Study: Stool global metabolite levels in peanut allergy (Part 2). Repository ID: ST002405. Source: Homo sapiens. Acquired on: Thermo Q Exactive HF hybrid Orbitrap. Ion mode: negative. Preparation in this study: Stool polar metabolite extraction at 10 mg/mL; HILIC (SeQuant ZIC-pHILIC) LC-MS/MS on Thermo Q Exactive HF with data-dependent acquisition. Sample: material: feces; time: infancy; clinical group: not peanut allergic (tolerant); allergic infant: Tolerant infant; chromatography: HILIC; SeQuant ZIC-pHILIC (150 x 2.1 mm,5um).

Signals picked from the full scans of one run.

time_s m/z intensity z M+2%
274 93.0177 4.4e4 - -
274 159.0770 4.3e4 - -
275 146.0534 1.2e5 - -
275 135.0163 8.6e4 - -
275 139.0222 7.9e4 - -
275 91.0390 7.3e4 - -
275 235.1082 6.9e4 - -
275 223.0890 6.4e4 - -
275 218.0679 5.7e4 - -
275 233.1542 5.0e4 - -
277 189.0301 1.8e5 - -
277 303.1530 1.5e5 2 -
277 607.3136 8.8e4 1 -
277 101.0235 7.4e4 - -
277 103.9977 6.6e4 - -
277 146.0242 5.6e4 - -
277 142.0501 5.6e4 - -
277 94.0287 5.1e4 - -
277 127.0392 4.9e4 - -
277 148.0429 4.5e4 - -
277 100.8380 4.5e4 - -
278 173.0450 2.5e5 - -
278 167.0344 5.6e4 - -
278 238.1194 4.7e4 - -
278 285.0727 4.5e4 - -
278 174.9852 4.4e4 - -
278 425.2822 4.1e4 - -
278 263.5690 3.9e4 - -
278 655.2987 3.9e4 - -
279 150.0305 3.0e5 1 -
279 117.0316 2.2e5 - -
279 157.1229 1.3e5 - -
279 123.9013 9.9e4 - -
279 304.0785 9.8e4 - -
279 116.9337 7.2e4 - -
279 87.0078 6.9e4 - -
279 189.0956 6.8e4 - -
279 469.3167 5.4e4 - -
279 75.0076 5.4e4 - -
279 275.1867 4.7e4 - -
